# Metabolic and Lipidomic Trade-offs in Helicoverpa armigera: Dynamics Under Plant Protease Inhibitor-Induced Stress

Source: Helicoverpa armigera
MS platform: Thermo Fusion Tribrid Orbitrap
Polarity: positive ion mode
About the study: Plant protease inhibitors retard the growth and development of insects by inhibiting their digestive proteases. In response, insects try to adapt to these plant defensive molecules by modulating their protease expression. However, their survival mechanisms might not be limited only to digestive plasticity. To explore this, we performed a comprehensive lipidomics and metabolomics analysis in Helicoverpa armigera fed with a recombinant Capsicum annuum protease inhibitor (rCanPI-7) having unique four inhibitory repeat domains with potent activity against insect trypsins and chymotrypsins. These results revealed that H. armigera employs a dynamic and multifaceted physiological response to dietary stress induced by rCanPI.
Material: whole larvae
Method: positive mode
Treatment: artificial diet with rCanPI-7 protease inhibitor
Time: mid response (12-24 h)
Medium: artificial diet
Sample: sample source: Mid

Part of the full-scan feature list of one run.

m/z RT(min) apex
970.717 14.40 6.2e5
217.690 14.40 2.3e5
754.693 14.43 4.9e5
1000.818 14.43 4.4e5
922.786 14.46 1.2e6
933.832 14.46 8.0e5
918.704 14.46 4.4e5
910.786 14.49 1.3e6
969.714 14.49 8.7e5
932.828 14.49 7.6e5
970.845 14.49 4.5e5
1043.885 14.49 4.0e5
547.473 14.52 3.2e5
851.710 14.55 1.3e6
881.758 14.60 1.4e6
224.949 14.60 6.5e5
224.698 14.63 1.2e6
224.945 14.63 1.1e6
218.195 14.63 1.1e6
218.442 14.63 9.6e5
960.802 14.63 9.5e5
600.507 14.63 8.0e5
935.790 14.63 7.1e5
934.786 14.63 6.4e5
218.445 14.66 6.6e5
939.817 14.66 6.3e5
873.838 14.69 1.1e6
972.860 14.75 9.4e5
782.724 14.75 7.0e5
865.727 14.77 1.1e6
948.860 14.83 9.4e5
879.801 14.83 9.3e5
218.698 14.86 1.1e6
218.946 14.86 1.1e6
225.199 14.86 1.1e6
218.949 14.86 6.6e5
225.449 14.86 6.1e5
225.202 14.86 5.8e5
225.453 14.86 4.1e5
882.509 14.89 9.9e5
578.523 14.89 7.3e5
883.525 14.89 5.2e5
1012.866 14.89 4.9e5
203.086 14.89 3.7e5
212.192 14.89 3.1e5
221.911 14.89 3.0e5
212.194 14.89 2.6e5
900.736 14.92 9.2e5
936.802 14.92 6.9e5
867.164 14.92 6.8e5
853.727 14.94 9.7e5
962.819 14.94 7.2e5
874.680 14.94 6.2e5
974.877 14.97 9.2e5
810.756 15.00 1.2e6
1000.892 15.03 8.3e5
876.866 15.09 1.1e6
551.504 15.09 3.9e5
877.855 15.12 1.4e6
219.199 15.12 1.0e6
938.816 15.12 5.7e5
219.202 15.12 5.7e5
212.695 15.12 3.0e5
219.449 15.14 5.6e5
225.953 15.14 3.9e5
219.453 15.14 3.9e5
965.837 15.14 3.5e5
225.957 15.14 2.6e5
855.742 15.20 1.2e6
225.703 15.20 6.5e5
876.723 15.20 5.8e5
884.553 15.20 4.9e5
894.829 15.20 2.0e5
907.831 15.23 3.2e5
212.946 15.23 1.1e5
876.738 15.26 1.4e6
1002.906 15.26 1.1e6
902.750 15.26 8.1e5
976.890 15.26 6.0e5
933.789 15.26 4.5e5
1014.883 15.26 3.6e5
895.774 15.28 4.2e5
526.432 15.28 1.4e5
844.681 15.31 4.1e5
949.745 15.31 3.5e5
921.790 15.31 2.9e5
969.867 15.34 2.3e5
857.755 15.37 2.6e5
605.551 15.40 3.9e5
438.379 15.40 1.3e5
878.867 15.43 1.0e6
904.885 15.43 1.0e6
968.863 15.43 3.8e5
930.904 15.43 3.2e5
905.766 15.43 3.2e5
579.536 15.43 1.9e5
219.957 15.43 1.4e5
226.206 15.46 3.4e5
977.777 15.46 3.0e5
219.702 15.46 2.9e5
219.706 15.46 2.3e5
1042.913 15.46 2.2e5
226.210 15.46 2.2e5
226.457 15.46 1.8e5
871.143 15.46 1.7e5
896.818 15.46 1.7e5
219.953 15.46 1.6e5
912.955 15.46 1.6e5
226.461 15.46 1.4e5
1016.895 15.46 1.3e5
232.714 15.46 1.0e5
871.699 15.49 8.8e5
962.822 15.49 6.4e5
1004.921 15.49 5.4e5
904.875 15.49 5.4e5
1179.027 15.49 3.8e5
1153.010 15.49 3.0e5
951.758 15.49 2.6e5
1088.004 15.49 2.2e5
1030.939 15.49 2.0e5
1061.990 15.49 1.5e5
967.853 15.49 1.5e5
428.385 15.49 1.4e5
804.780 15.49 1.2e5
232.711 15.49 9.6e4
232.962 15.49 8.4e4
886.824 15.52 5.5e5
978.908 15.52 2.7e5
1087.001 15.52 2.0e5
912.837 15.54 2.2e5
935.804 15.57 1.3e6
982.881 15.57 1.1e6
897.791 15.57 3.4e5
868.825 15.57 1.6e5
1031.941 15.57 1.3e5
899.749 15.57 1.2e5
922.791 15.57 8.7e4
1101.015 15.57 8.2e4
279.159 15.57 7.7e4
496.421 15.57 7.5e4
540.447 15.57 7.0e4
961.821 15.60 7.2e5
923.805 15.60 6.6e5
949.820 15.60 2.4e5
925.762 15.60 1.7e5
856.813 15.60 1.6e5
1006.933 15.60 1.5e5
429.373 15.60 1.3e5
888.839 15.63 6.1e5
862.823 15.63 2.5e5
975.835 15.63 2.2e5
997.895 15.63 1.9e5
1129.011 15.63 1.6e5
1018.937 15.63 1.1e5
913.812 15.66 4.9e5
1155.027 15.66 3.2e5
915.858 15.66 2.8e5
1181.043 15.66 2.6e5
932.794 15.66 2.1e5
954.798 15.66 1.2e5
837.811 15.66 6.9e4
932.809 15.69 4.7e5
1005.806 15.69 1.8e5
883.843 15.69 1.4e5
1089.016 15.69 1.4e5
233.214 15.69 1.4e5
996.896 15.69 1.2e5
979.787 15.69 1.2e5
226.710 15.69 9.3e4
233.465 15.69 8.8e4
996.782 15.69 7.0e4
239.969 15.69 6.4e4
1010.912 15.72 8.8e5
239.718 15.72 1.0e5
233.218 15.72 9.3e4
937.878 15.72 8.5e4
744.555 15.72 8.1e4
1007.941 15.72 8.1e4
226.714 15.72 6.7e4
1099.811 15.72 6.2e4
896.772 15.76 9.9e5
932.921 15.76 3.3e5
847.758 15.76 2.0e5
844.740 15.76 1.7e5
959.942 15.76 1.6e5
700.628 15.76 1.4e5
927.779 15.76 1.4e5
820.740 15.76 1.2e5
916.798 15.76 1.2e5
871.758 15.76 1.2e5
503.320 15.76 1.1e5
915.786 15.76 1.1e5
890.780 15.76 1.0e5
833.817 15.76 1.0e5
888.766 15.76 9.8e4
742.539 15.76 8.9e4
682.488 15.76 7.4e4
932.778 15.76 7.2e4
816.649 15.76 6.9e4
1044.928 15.76 6.7e4
